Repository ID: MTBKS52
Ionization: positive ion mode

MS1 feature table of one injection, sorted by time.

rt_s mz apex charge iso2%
1053 506.470 1.7e1 - -
1053 639.671 1.6e1 - -
1053 492.453 1.5e1 - -
1054 608.608 6.2e1 - -
1054 552.556 5.4e1 - -
1054 624.634 4.7e1 - -
1054 304.974 3.1e1 - -
1054 510.501 3.1e1 - -
1054 631.589 2.6e1 - -
1054 421.323 2.4e1 - -
1054 651.659 2.3e1 - -
1054 977.766 1.7e1 - -
1054 582.593 5.4e1 - -
1054 215.128 3.3e1 - -
1054 676.663 3.1e1 - -
1054 686.646 2.6e1 - -
1054 600.543 2.1e1 - -
1054 569.578 1.9e1 - -
1054 141.960 1.7e1 - -
1054 102.092 1.4e1 - -
1055 550.539 4.6e1 - -
1055 648.644 4.3e1 - -
1055 660.646 4.1e1 - -
1055 536.519 3.8e1 - -
1055 257.140 1.4e1 - -
1055 102.129 4.0e1 - -
1055 628.582 2.1e1 - -
1056 462.851 1.9e1 - -
1056 534.500 2.7e1 - -
1056 583.594 2.0e1 - -
1056 625.651 2.0e1 - -
1056 654.581 1.9e1 - -
1056 631.604 1.8e1 - -
1057 105.954 3.4e1 - -
1057 662.666 3.4e1 - -
1057 539.536 2.5e1 - -
1057 581.590 2.4e1 - -
1057 722.421 1.5e1 - -
1057 524.521 4.1e1 - -
1057 1136.725 1.5e1 - -
1057 542.558 1.4e1 - -
1057 496.495 1.4e1 - -
1058 1222.747 2.8e1 - -
1058 690.685 2.4e1 - -
1058 145.986 2.3e1 - -
1058 649.643 2.2e1 - -
1058 612.545 2.2e1 - -
1058 614.553 2.0e1 - -
1058 651.667 2.0e1 - -
1058 970.692 1.7e1 - -
1058 197.976 1.6e1 - -
1058 1022.649 5.6e1 - -
1058 622.622 4.5e1 - -
1058 938.761 4.4e1 - -
1058 574.524 2.6e1 - -
1058 431.924 1.8e1 - -
1058 635.872 1.4e1 - -
1059 401.937 5.4e1 - -
1059 593.581 3.1e1 - -
1059 1223.766 2.4e1 - -
1059 909.776 2.4e1 - -
1059 1075.745 2.1e1 - -
1059 569.589 1.7e1 - -
1059 1142.728 3.0e1 - -
1059 975.822 2.0e1 - -
1059 1319.735 1.6e1 - -
1060 802.791 6.0e1 - -
1060 809.873 5.3e1 - -
1060 673.883 5.2e1 - -
1060 1006.751 4.6e1 - -
1060 1221.756 4.4e1 - -
1060 1285.775 3.3e1 - -
1060 703.861 3.2e1 - -
1060 1314.743 2.9e1 - -
1060 1181.740 2.7e1 - -
1060 647.626 2.6e1 - -
1060 1518.706 2.1e1 - -
1060 617.574 2.0e1 - -
1060 512.519 1.9e1 - -
1060 1126.756 1.5e1 - -
1060 796.788 1.5e1 - -
1060 1178.792 5.5e1 - -
1060 734.804 5.0e1 - -
1060 1246.758 4.2e1 - -
1060 635.625 2.6e1 - -
1060 583.601 2.3e1 - -
1061 945.835 5.3e1 - -
1061 1022.671 4.4e1 - -
1061 1013.834 4.3e1 - -
1061 623.625 3.4e1 - -
1061 771.843 2.7e1 - -
1061 1453.680 1.4e1 - -
1061 938.772 4.5e1 - -
1061 1210.713 3.7e1 - -
1061 562.531 3.6e1 - -
1061 1278.721 2.9e1 - -
1061 652.667 2.7e1 - -
1061 718.842 2.1e1 - -
1061 786.821 1.7e1 - -
1061 637.645 1.7e1 - -
1062 673.895 6.1e1 - -
1062 870.782 5.3e1 - -
1062 1314.769 4.9e1 - -
1062 568.581 4.3e1 - -
1062 1421.792 3.0e1 - -
1062 678.681 3.0e1 - -
1062 1217.783 2.9e1 - -
1062 690.682 2.8e1 - -
1062 600.554 2.5e1 - -
1062 1223.735 2.1e1 - -
1062 1120.799 1.8e1 - -
1062 810.846 1.7e1 - -
1062 676.665 4.2e1 - -
1062 1081.802 4.1e1 - -
1062 686.659 2.9e1 - -
1062 1249.724 2.6e1 - -
1062 520.486 2.4e1 - -
1062 506.466 2.3e1 - -
1062 514.877 1.8e1 - -
1062 876.806 1.7e1 - -
1062 1589.677 1.5e1 - -
1063 877.855 5.4e1 - -
1063 662.663 4.4e1 1 -
1063 596.607 4.3e1 - -
1063 666.793 4.1e1 - -
1063 644.601 3.4e1 - -
1063 658.623 2.9e1 - -
1063 510.501 2.8e1 - -
1063 680.717 2.6e1 - -
1063 446.887 2.0e1 - -
1063 1414.674 1.7e1 - -
1063 977.778 2.9e1 - -
1063 628.580 2.5e1 - -
1063 1007.751 1.5e1 - -
1064 566.564 5.3e1 - -
1064 945.850 3.9e1 - -
1064 526.530 3.7e1 - -
1064 1278.701 3.0e1 - -
1064 579.567 2.9e1 - -
1064 591.556 2.7e1 - -
1064 1045.772 2.6e1 - -
1064 586.536 2.2e1 - -
1064 567.884 2.2e1 - -
1064 421.331 1.7e1 - -
1064 1126.765 1.4e1 - -
1064 620.612 5.7e1 - -
1064 809.863 5.5e1 - -
1064 590.558 4.4e1 - -
1064 636.634 4.4e1 - -
1064 1013.821 4.1e1 - -
1064 1149.797 4.0e1 - -
1064 602.562 3.7e1 - -
1064 588.561 3.5e1 - -
1064 229.145 2.8e1 - -
1064 553.550 2.6e1 - -
1064 197.977 2.3e1 - -
1064 294.938 2.1e1 - -
1064 1113.768 1.7e1 - -
1065 632.608 5.5e1 1 -
1065 636.646 5.4e1 - -
1065 646.635 4.8e1 - -
1065 338.345 4.7e1 - -
1065 554.564 4.3e1 - -
1065 650.653 4.1e1 - -
1065 576.549 3.8e1 - -
1065 508.481 2.7e1 - -
1065 326.882 2.4e1 - -
1065 532.480 2.2e1 - -
1065 1353.764 2.1e1 - -
1065 589.551 1.9e1 - -
1065 716.702 1.9e1 - -
1066 604.575 5.5e1 - -
1066 618.604 4.5e1 - -
1066 648.645 4.3e1 - -
1066 610.622 4.2e1 - -
1066 536.518 4.2e1 - -
1066 660.646 4.0e1 - -
1066 607.592 2.8e1 - -
1066 780.859 2.5e1 - -
1066 603.576 1.9e1 - -
1066 227.958 1.5e1 - -
1066 1317.720 1.5e1 - -
1066 596.614 4.9e1 - -
1066 841.801 2.5e1 - -
1066 722.915 1.9e1 - -
1066 462.858 1.7e1 - -
1067 664.672 4.8e1 - -
1067 644.619 4.0e1 - -
1067 548.521 3.4e1 - -
1067 1210.740 2.5e1 - -
1067 704.706 1.9e1 - -
1067 215.125 3.6e1 - -
1067 551.537 1.8e1 - -
1068 608.614 5.2e1 - -
1068 522.498 3.2e1 - -
1068 229.140 2.9e1 - -
1068 624.639 5.3e1 - -
1068 534.499 3.0e1 - -
1068 656.607 1.8e1 - -
1070 117.964 5.3e1 - -
